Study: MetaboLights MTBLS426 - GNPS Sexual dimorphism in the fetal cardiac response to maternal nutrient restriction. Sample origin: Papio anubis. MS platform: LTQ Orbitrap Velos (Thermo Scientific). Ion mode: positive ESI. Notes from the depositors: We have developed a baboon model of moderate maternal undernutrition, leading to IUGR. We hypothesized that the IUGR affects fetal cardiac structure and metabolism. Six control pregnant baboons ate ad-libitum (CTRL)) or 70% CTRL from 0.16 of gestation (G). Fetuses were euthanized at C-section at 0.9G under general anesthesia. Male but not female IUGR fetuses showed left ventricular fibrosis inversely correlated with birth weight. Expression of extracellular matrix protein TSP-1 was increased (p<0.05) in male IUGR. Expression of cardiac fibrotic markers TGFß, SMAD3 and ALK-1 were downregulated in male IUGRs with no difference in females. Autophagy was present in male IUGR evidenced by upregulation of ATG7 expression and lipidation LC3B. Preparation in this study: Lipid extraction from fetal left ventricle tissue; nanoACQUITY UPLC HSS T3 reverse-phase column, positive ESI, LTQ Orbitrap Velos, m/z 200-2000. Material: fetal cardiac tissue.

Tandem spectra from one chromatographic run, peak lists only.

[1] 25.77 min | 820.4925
107.049 : 20
121.065 : 55
124.999 : 33
129.054 : 84
149.059 : 46
157.049 : 29
159.081 : 26
163.075 : 69
184.073 : 999
187.075 : 21
205.085 : 29
211.099 : 22
248.128 : 34
266.285 : 118
267.122 : 20
297.133 : 42
313.275 : 23
364.261 : 103
637.489 : 42
696.484 : 21

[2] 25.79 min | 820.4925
184.071 : 83
266.321 : 63
267.165 : 47
296.132 : 62
297.232 : 42
364.311 : 593
390.291 : 90
419.259 : 74
420.297 : 49
437.302 : 70
457.333 : 197
466.406 : 33
535.620 : 52
630.421 : 127
635.797 : 83
642.595 : 40
650.486 : 35
660.537 : 163
674.668 : 65
679.414 : 134
696.887 : 36
716.756 : 34
761.630 : 180
777.566 : 43
784.793 : 198
788.664 : 63
802.644 : 999
803.361 : 73

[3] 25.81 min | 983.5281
472.177 : 124
637.424 : 263
641.521 : 262
661.529 : 266
687.619 : 131
700.110 : 163
717.792 : 125
721.634 : 171
723.648 : 999
731.690 : 193
737.726 : 121
781.652 : 118
814.752 : 210
825.637 : 205
852.232 : 145
872.866 : 140
898.800 : 454
923.881 : 141
924.656 : 353
926.064 : 150
931.050 : 132
939.743 : 146
947.643 : 143
949.523 : 139
951.759 : 206
952.477 : 135
965.804 : 729
966.775 : 139

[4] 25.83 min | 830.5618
184.118 : 166
462.534 : 27
480.561 : 21
530.471 : 24
546.204 : 22
548.331 : 256
571.618 : 24
572.497 : 28
589.729 : 48
590.475 : 110
644.808 : 21
653.721 : 41
671.702 : 72
689.708 : 157
694.603 : 34
712.727 : 56
730.692 : 26
771.635 : 136
776.803 : 60
778.707 : 37
780.664 : 36
794.776 : 235
796.769 : 122
798.749 : 22
810.919 : 30
812.690 : 999

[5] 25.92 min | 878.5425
184.071 : 83
341.344 : 218
390.396 : 63
439.428 : 65
481.529 : 76
519.592 : 62
575.569 : 90
594.610 : 81
640.605 : 61
641.667 : 310
646.541 : 418
657.708 : 69
659.687 : 69
660.542 : 366
671.662 : 60
688.563 : 116
689.702 : 72
693.663 : 110
718.505 : 182
728.591 : 61
737.657 : 155
757.637 : 69
819.642 : 264
826.660 : 239
842.682 : 133
844.645 : 999
846.765 : 61
860.669 : 499

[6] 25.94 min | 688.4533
183.966 : 999
422.322 : 24
503.520 : 40
505.508 : 31
547.524 : 56
563.071 : 25
571.952 : 23
590.560 : 40
598.830 : 24
601.419 : 20
628.601 : 57
629.485 : 74
630.716 : 22
638.456 : 28
653.593 : 41
656.609 : 31
670.516 : 121
671.584 : 112

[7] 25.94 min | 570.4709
176.107 : 21
215.128 : 924
311.294 : 999
570.472 : 581

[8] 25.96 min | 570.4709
215.102 : 501
216.047 : 30
260.174 : 23
311.339 : 999
312.320 : 108
330.147 : 41
403.373 : 34
553.515 : 63

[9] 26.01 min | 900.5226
128.005 : 55
146.982 : 90
184.073 : 999
185.092 : 49
204.247 : 62
207.998 : 195
226.074 : 59
288.248 : 71
340.199 : 63
341.304 : 223
342.307 : 84
368.949 : 55
470.420 : 57
485.320 : 120
499.334 : 80
555.378 : 64
557.277 : 59
609.315 : 98
629.411 : 72
640.507 : 80
697.496 : 96
701.835 : 55
715.516 : 100
727.341 : 54
734.568 : 54
753.392 : 186
812.424 : 155

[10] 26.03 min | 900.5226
601.381 : 127
609.464 : 69
615.636 : 70
616.449 : 159
639.543 : 191
640.656 : 647
659.013 : 71
668.542 : 188
679.614 : 126
682.566 : 250
697.695 : 252
712.665 : 68
715.693 : 295
759.713 : 64
780.698 : 63
792.620 : 106
802.553 : 108
812.645 : 240
813.581 : 310
840.814 : 70
841.655 : 390
850.646 : 98
857.674 : 73
864.655 : 217
866.666 : 175
868.669 : 227
882.708 : 999
883.768 : 93

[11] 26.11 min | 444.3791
169.110 : 527
198.210 : 360
210.114 : 304
214.109 : 480
216.230 : 189
249.206 : 304
278.166 : 267
285.326 : 201
290.282 : 227
302.290 : 195
311.380 : 596
312.274 : 268
325.389 : 310
369.395 : 302
373.848 : 226
378.418 : 193
384.301 : 999
385.303 : 879
386.403 : 288
399.338 : 189
402.683 : 208
409.363 : 273
414.856 : 556
416.777 : 495
427.377 : 866
428.275 : 186
429.501 : 386
433.656 : 483

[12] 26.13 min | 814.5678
183.973 : 252
390.321 : 25
425.413 : 24
548.328 : 24
574.387 : 33
629.661 : 211
631.646 : 20
655.672 : 24
673.565 : 149
754.524 : 44
755.583 : 134
770.720 : 27
771.670 : 30
778.115 : 27
778.772 : 96
796.623 : 999
797.747 : 98

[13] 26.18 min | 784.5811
184.042 : 999
185.023 : 75
296.272 : 35
341.421 : 29
421.364 : 44
544.434 : 21
599.698 : 77
600.503 : 44
601.717 : 135
612.478 : 47
619.861 : 28
625.558 : 73
643.683 : 349
660.774 : 23
661.790 : 70
667.892 : 20
686.817 : 36
697.814 : 50
699.299 : 25
724.687 : 93
725.646 : 493
726.609 : 47
740.639 : 27
741.510 : 33
748.688 : 58
752.680 : 54
766.709 : 279
767.684 : 72

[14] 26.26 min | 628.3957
237.105 : 100
341.372 : 29
392.370 : 999
487.502 : 350
567.601 : 25
569.581 : 95
585.620 : 35
610.526 : 190
611.573 : 37

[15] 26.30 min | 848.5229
184.013 : 147
341.311 : 271
392.327 : 531
439.430 : 66
563.489 : 116
564.355 : 33
577.713 : 33
607.635 : 42
663.733 : 38
671.658 : 39
676.577 : 390
688.655 : 31
689.750 : 84
704.543 : 67
707.568 : 277
730.617 : 554
750.632 : 60
759.616 : 114
760.587 : 509
780.773 : 67
788.431 : 34
789.612 : 99
794.547 : 65
798.719 : 305
812.702 : 241
814.759 : 69
816.619 : 188
830.641 : 999

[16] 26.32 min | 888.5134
310.335 : 66
341.410 : 208
425.405 : 86
479.359 : 71
590.460 : 55
611.463 : 66
628.469 : 61
629.582 : 104
672.533 : 53
685.728 : 68
702.566 : 53
703.634 : 229
711.546 : 53
716.641 : 70
728.547 : 182
742.595 : 55
747.497 : 236
752.717 : 137
770.664 : 293
801.629 : 45
820.578 : 53
829.633 : 182
830.615 : 47
852.700 : 183
854.611 : 77
856.673 : 105
870.663 : 999
871.658 : 55

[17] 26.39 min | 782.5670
183.961 : 739
496.449 : 21
577.669 : 23
599.572 : 209
641.633 : 57
684.747 : 26
722.586 : 98
723.553 : 999
724.649 : 53
764.536 : 107
765.518 : 38

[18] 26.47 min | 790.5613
183.974 : 157
185.048 : 25
605.627 : 999
649.669 : 103
667.557 : 31
731.580 : 50
747.585 : 31
754.511 : 45
772.648 : 433
773.657 : 21

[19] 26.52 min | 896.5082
95.086 : 45
97.101 : 43
99.044 : 66
109.101 : 42
111.044 : 26
123.116 : 31
146.874 : 28
155.011 : 35
155.191 : 27
173.081 : 50
184.073 : 564
191.069 : 48
219.064 : 42
233.081 : 33
267.268 : 58
310.311 : 68
341.305 : 429
359.122 : 25
395.315 : 268
438.153 : 27
439.342 : 999
451.344 : 33
493.347 : 44
559.362 : 50
577.371 : 84
713.493 : 169
837.490 : 87
866.768 : 26

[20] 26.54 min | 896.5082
341.339 : 235
438.703 : 48
439.437 : 999
493.516 : 101
537.571 : 68
559.582 : 77
562.530 : 131
577.512 : 101
580.418 : 240
591.528 : 72
595.563 : 103
634.559 : 48
637.775 : 62
700.571 : 145
711.803 : 79
718.606 : 138
736.594 : 97
737.735 : 92
755.651 : 350
778.489 : 51
796.422 : 48
809.789 : 76
837.678 : 352
842.633 : 50
860.801 : 330
862.701 : 76
864.766 : 71
878.650 : 962

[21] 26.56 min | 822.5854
184.050 : 152
364.224 : 38
637.707 : 33
650.537 : 844
681.623 : 22
704.631 : 999
724.603 : 23
754.656 : 189
763.606 : 48
772.635 : 717
786.640 : 132
790.653 : 424
804.598 : 444

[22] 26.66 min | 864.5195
184.027 : 70
341.301 : 665
439.398 : 330
485.521 : 59
533.437 : 213
545.494 : 66
562.393 : 59
563.445 : 999
569.569 : 174
577.517 : 458
580.445 : 102
587.475 : 126
589.543 : 96
605.531 : 80
607.456 : 166
679.628 : 113
686.471 : 391
704.496 : 523
705.585 : 82
712.508 : 69
718.537 : 133
723.572 : 823
746.468 : 143
804.748 : 72
805.607 : 93
828.697 : 143
830.619 : 102
846.523 : 843

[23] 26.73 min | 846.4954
184.033 : 142
341.412 : 97
390.403 : 173
439.459 : 32
548.441 : 33
569.452 : 100
606.481 : 58
644.665 : 35
656.639 : 55
661.805 : 100
669.570 : 45
686.641 : 82
687.648 : 38
705.653 : 241
710.633 : 32
728.721 : 33
730.715 : 43
748.731 : 37
758.623 : 530
778.767 : 32
786.853 : 38
787.758 : 211
794.805 : 55
796.663 : 32
810.619 : 120
812.658 : 173
814.606 : 53
828.660 : 999

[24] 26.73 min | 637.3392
147.117 : 61
165.031 : 570
173.036 : 28
184.073 : 102
189.164 : 23
229.098 : 65
239.083 : 69
241.062 : 207
297.124 : 277
337.023 : 162
353.187 : 999
393.086 : 181
469.114 : 47
525.164 : 128
525.227 : 218
581.211 : 75
581.288 : 288
637.341 : 106

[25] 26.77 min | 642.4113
147.073 : 26
163.143 : 47
205.134 : 27
217.224 : 22
279.208 : 999
302.191 : 24
342.419 : 26
355.350 : 27
364.388 : 709
392.386 : 88
501.568 : 294
582.465 : 32
583.596 : 94
599.501 : 50
610.494 : 25
624.540 : 409
625.499 : 81

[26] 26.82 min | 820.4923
129.054 : 65
163.075 : 29
173.081 : 104
184.073 : 999
185.078 : 21
266.285 : 135
313.272 : 24
364.261 : 149
637.434 : 29

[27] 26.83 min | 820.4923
184.050 : 96
279.273 : 54
297.196 : 78
313.320 : 63
364.297 : 886
390.266 : 57
457.353 : 125
480.283 : 57
536.440 : 54
538.423 : 59
588.539 : 92
608.676 : 62
630.607 : 80
635.725 : 189
660.591 : 134
661.671 : 88
679.626 : 310
696.579 : 66
697.826 : 54
716.568 : 197
733.598 : 54
761.651 : 346
777.624 : 100
784.818 : 157
786.743 : 58
788.714 : 102
802.643 : 999
803.654 : 56

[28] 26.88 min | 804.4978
91.054 : 28
93.069 : 21
95.049 : 21
95.085 : 53
105.070 : 43
107.049 : 21
109.101 : 30
117.070 : 23
125.000 : 48
133.065 : 20
146.982 : 101
147.081 : 22
184.073 : 999
189.127 : 41
239.235 : 21
282.279 : 32
299.202 : 23
313.273 : 170
367.282 : 29
621.485 : 36
629.476 : 24

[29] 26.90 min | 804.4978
184.045 : 204
313.334 : 317
364.354 : 156
411.470 : 173
436.381 : 79
489.513 : 60
534.474 : 65
545.593 : 169
609.704 : 56
611.657 : 386
619.745 : 188
621.497 : 231
627.626 : 220
629.635 : 178
645.640 : 217
663.658 : 268
686.592 : 62
709.598 : 257
716.508 : 60
727.561 : 168
745.733 : 705
752.630 : 224
768.722 : 184
770.560 : 999
772.706 : 85
785.695 : 61
786.730 : 825
787.701 : 88

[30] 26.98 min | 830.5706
183.980 : 211
311.294 : 779
355.377 : 35
441.414 : 23
443.441 : 48
496.424 : 33
503.482 : 30
531.526 : 22
590.457 : 44
645.634 : 36
647.664 : 23
653.657 : 50
655.720 : 25
671.583 : 98
674.597 : 27
689.690 : 260
712.626 : 27
730.644 : 45
769.680 : 24
771.552 : 109
776.740 : 41
778.802 : 26
794.591 : 174
795.603 : 47
796.759 : 199
798.748 : 25
812.675 : 999
813.698 : 845

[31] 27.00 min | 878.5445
183.995 : 225
390.337 : 68
439.441 : 78
580.372 : 48
594.568 : 938
618.660 : 57
634.538 : 46
640.486 : 812
646.621 : 152
654.482 : 43
660.652 : 172
684.631 : 113
688.553 : 73
693.694 : 130
695.600 : 58
718.574 : 142
737.637 : 207
746.705 : 47
817.842 : 61
819.620 : 464
826.764 : 71
828.605 : 93
835.549 : 214
842.678 : 123
844.754 : 141
846.647 : 64
860.637 : 999
861.514 : 78

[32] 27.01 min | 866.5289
121.066 : 37
163.913 : 33
184.073 : 999
188.077 : 40
207.997 : 64
341.305 : 322
342.309 : 98
343.312 : 31
398.011 : 28
439.341 : 84
460.077 : 29
529.591 : 36
564.395 : 100
565.397 : 175
566.560 : 32
683.420 : 32
862.786 : 28

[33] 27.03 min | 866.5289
184.154 : 100
341.370 : 378
439.413 : 183
534.546 : 121
535.507 : 176
563.631 : 106
564.571 : 307
565.567 : 390
573.739 : 103
579.607 : 149
589.607 : 104
670.680 : 102
675.650 : 91
676.596 : 94
681.724 : 415
688.543 : 297
706.613 : 128
712.714 : 97
720.629 : 144
724.691 : 95
725.708 : 485
781.819 : 126
806.866 : 100
807.708 : 305
830.680 : 148
832.703 : 100
834.707 : 203
848.731 : 999

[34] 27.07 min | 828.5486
184.013 : 172
341.402 : 25
439.485 : 62
478.413 : 25
496.521 : 31
643.660 : 92
645.671 : 36
651.652 : 31
656.617 : 110
669.632 : 57
687.648 : 184
728.714 : 21
730.737 : 23
756.700 : 40
769.657 : 182
770.676 : 28
776.706 : 35
784.713 : 32
785.568 : 26
792.756 : 185
794.733 : 34
796.522 : 47
810.653 : 999
811.721 : 66

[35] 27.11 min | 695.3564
184.049 : 351
311.314 : 128
411.343 : 133
429.339 : 180
437.427 : 152
476.584 : 164
500.400 : 148
507.582 : 136
513.459 : 171
548.519 : 128
554.636 : 372
569.650 : 333
578.700 : 569
597.566 : 307
598.604 : 138
609.713 : 173
619.580 : 176
635.326 : 134
636.511 : 628
637.564 : 999
645.601 : 151
646.645 : 263
652.603 : 245
660.417 : 239
663.770 : 235
676.837 : 534
677.660 : 990
686.726 : 301

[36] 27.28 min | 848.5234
184.063 : 194
297.240 : 53
325.237 : 44
392.342 : 397
457.366 : 76
533.530 : 70
563.626 : 81
571.557 : 75
577.542 : 56
663.738 : 80
676.550 : 757
686.519 : 56
688.609 : 84
689.745 : 74
694.467 : 77
704.717 : 43
707.671 : 244
730.012 : 47
730.681 : 952
750.868 : 47
760.640 : 55
780.696 : 195
789.691 : 57
798.690 : 589
812.754 : 242
814.693 : 51
816.730 : 367
830.647 : 999

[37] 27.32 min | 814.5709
183.967 : 228
291.198 : 29
307.212 : 24
341.313 : 38
390.350 : 26
530.364 : 27
548.372 : 21
574.411 : 41
629.584 : 210
655.588 : 44
673.566 : 465
674.587 : 109
714.530 : 205
754.649 : 24
755.590 : 85
756.552 : 22
770.633 : 78
771.633 : 39
778.661 : 136
780.659 : 29
796.570 : 999
797.637 : 51

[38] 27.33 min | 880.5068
93.886 : 23
95.085 : 62
113.123 : 27
124.999 : 52
129.054 : 44
139.076 : 33
139.824 : 23
167.072 : 29
173.081 : 107
184.073 : 999
185.076 : 67
306.788 : 27
313.715 : 27
341.304 : 164
439.341 : 75
441.906 : 31
465.231 : 39
465.673 : 32
507.364 : 45
566.254 : 23
580.713 : 28
609.413 : 38
697.502 : 164
699.754 : 30
751.125 : 27
793.474 : 41
855.469 : 25
859.001 : 30

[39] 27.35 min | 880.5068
184.053 : 75
341.358 : 445
392.373 : 267
439.433 : 260
507.483 : 213
521.451 : 94
564.494 : 74
579.532 : 97
580.603 : 74
582.232 : 76
595.493 : 132
596.440 : 109
612.458 : 76
623.563 : 77
630.732 : 68
648.443 : 117
662.528 : 81
695.639 : 165
702.430 : 106
720.547 : 93
739.580 : 337
793.577 : 120
803.735 : 83
821.635 : 455
837.535 : 106
844.695 : 275
848.727 : 136
862.602 : 999

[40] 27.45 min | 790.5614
183.978 : 166
185.017 : 21
605.646 : 999
649.595 : 80
667.577 : 31
731.645 : 49
747.740 : 45
754.725 : 34
758.474 : 27
772.650 : 727
773.760 : 29

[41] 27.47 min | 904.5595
341.402 : 135
392.400 : 206
601.594 : 65
620.427 : 490
622.562 : 123
644.685 : 69
666.495 : 244
667.702 : 190
672.571 : 195
685.742 : 91
686.552 : 110
710.448 : 77
714.561 : 148
719.649 : 254
721.620 : 106
742.617 : 80
744.590 : 76
754.729 : 65
763.826 : 86
783.764 : 69
817.580 : 91
845.733 : 234
852.638 : 175
868.593 : 166
870.682 : 545
872.559 : 116
886.593 : 999
887.964 : 93

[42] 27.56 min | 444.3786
113.112 : 83
132.096 : 73
151.143 : 88
179.056 : 72
184.151 : 114
243.276 : 106
257.311 : 84
284.312 : 139
289.221 : 96
290.774 : 219
301.151 : 70
330.228 : 156
331.286 : 83
351.423 : 244
363.338 : 118
366.385 : 254
384.441 : 263
385.237 : 96
399.485 : 134
402.161 : 138
408.333 : 126
409.469 : 117
414.387 : 231
417.390 : 95
421.308 : 256
426.391 : 333
427.377 : 999
429.204 : 472

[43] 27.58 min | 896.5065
95.085 : 71
98.984 : 29
99.044 : 82
109.101 : 40
120.965 : 28
142.086 : 41
155.011 : 34
158.055 : 30
173.081 : 97
184.073 : 675
265.121 : 25
267.267 : 37
305.215 : 26
310.311 : 66
313.237 : 27
341.304 : 402
395.315 : 79
414.067 : 28
439.341 : 999
451.337 : 93
458.557 : 27
579.188 : 33
586.002 : 36
629.309 : 30
639.118 : 25
713.492 : 219
837.487 : 91
884.017 : 33

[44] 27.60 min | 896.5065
341.320 : 301
383.433 : 38
439.413 : 999
485.531 : 67
562.422 : 96
574.524 : 44
580.506 : 117
595.643 : 58
598.440 : 36
626.539 : 41
636.642 : 42
637.541 : 54
655.642 : 44
698.025 : 34
711.749 : 48
718.632 : 68
724.678 : 58
736.560 : 57
755.060 : 40
755.714 : 246
796.784 : 38
811.803 : 47
836.784 : 57
837.643 : 340
860.623 : 65
862.602 : 35
864.652 : 104
878.726 : 371

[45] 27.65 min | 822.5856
183.966 : 211
365.395 : 23
637.624 : 103
650.533 : 999
681.575 : 61
704.613 : 757
724.733 : 32
754.653 : 191
763.550 : 114
772.657 : 775
786.698 : 164
788.775 : 22
790.617 : 399
804.641 : 679
805.641 : 25

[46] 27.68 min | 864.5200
95.085 : 45
107.049 : 26
109.101 : 28
121.064 : 48
125.000 : 27
149.060 : 40
155.010 : 55
159.081 : 37
163.075 : 74
173.081 : 24
175.075 : 28
184.073 : 999
185.077 : 28
205.086 : 51
219.100 : 31
231.102 : 26
248.128 : 82
267.269 : 33
310.311 : 40
341.304 : 458
395.314 : 97
439.342 : 114
449.359 : 29
533.382 : 122
545.384 : 63
563.394 : 230
571.404 : 30
681.509 : 37

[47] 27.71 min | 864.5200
341.317 : 587
439.386 : 284
464.384 : 239
477.456 : 127
533.442 : 666
545.434 : 206
559.588 : 174
563.515 : 413
571.453 : 271
577.572 : 312
580.385 : 152
605.543 : 131
646.591 : 122
656.443 : 288
668.490 : 182
674.469 : 235
675.617 : 100
679.647 : 132
682.514 : 125
686.538 : 228
704.487 : 374
705.678 : 162
718.587 : 100
723.607 : 806
746.510 : 105
805.746 : 118
828.649 : 130
846.614 : 999

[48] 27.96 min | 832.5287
184.095 : 90
392.372 : 43
407.425 : 30
441.440 : 22
464.304 : 22
561.634 : 40
637.690 : 30
647.719 : 36
649.813 : 34
655.685 : 49
673.694 : 199
676.653 : 39
690.618 : 20
691.683 : 805
692.743 : 24
702.676 : 72
714.621 : 31
744.724 : 46
771.687 : 48
773.788 : 205
774.818 : 26
778.782 : 33
789.729 : 24
796.705 : 213
798.810 : 51
800.726 : 31
814.682 : 999
815.647 : 22

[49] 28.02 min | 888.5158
184.039 : 61
425.431 : 190
566.517 : 66
599.710 : 297
611.623 : 71
625.556 : 93
629.512 : 160
637.633 : 157
643.647 : 172
656.666 : 97
670.641 : 83
698.678 : 80
703.795 : 147
712.646 : 62
722.646 : 181
728.649 : 63
734.577 : 243
747.647 : 382
748.531 : 58
752.551 : 108
760.596 : 79
770.568 : 142
806.767 : 61
828.790 : 62
829.844 : 126
852.719 : 118
856.716 : 64
870.651 : 999

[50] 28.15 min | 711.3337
184.060 : 999
371.416 : 257
393.337 : 257
443.503 : 221
541.600 : 223
570.611 : 221
582.097 : 203
594.587 : 360
598.535 : 265
599.565 : 363
609.357 : 210
612.851 : 405
613.810 : 350
616.589 : 224
626.500 : 310
637.771 : 191
644.024 : 225
651.353 : 537
652.367 : 388
653.648 : 307
655.082 : 258
655.702 : 238
671.951 : 393
676.481 : 194
692.555 : 767
693.598 : 965
694.281 : 735
701.792 : 207

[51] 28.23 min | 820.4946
184.084 : 82
253.287 : 35
297.261 : 36
305.281 : 36
313.368 : 63
364.333 : 480
431.448 : 38
437.251 : 42
457.300 : 99
518.442 : 57
536.601 : 41
550.550 : 63
582.558 : 42
588.676 : 35
617.731 : 103
635.774 : 433
650.654 : 40
679.776 : 233
702.820 : 43
722.712 : 56
761.679 : 199
776.808 : 64
777.703 : 36
784.689 : 182
788.664 : 93
801.774 : 49
802.691 : 999
803.826 : 62
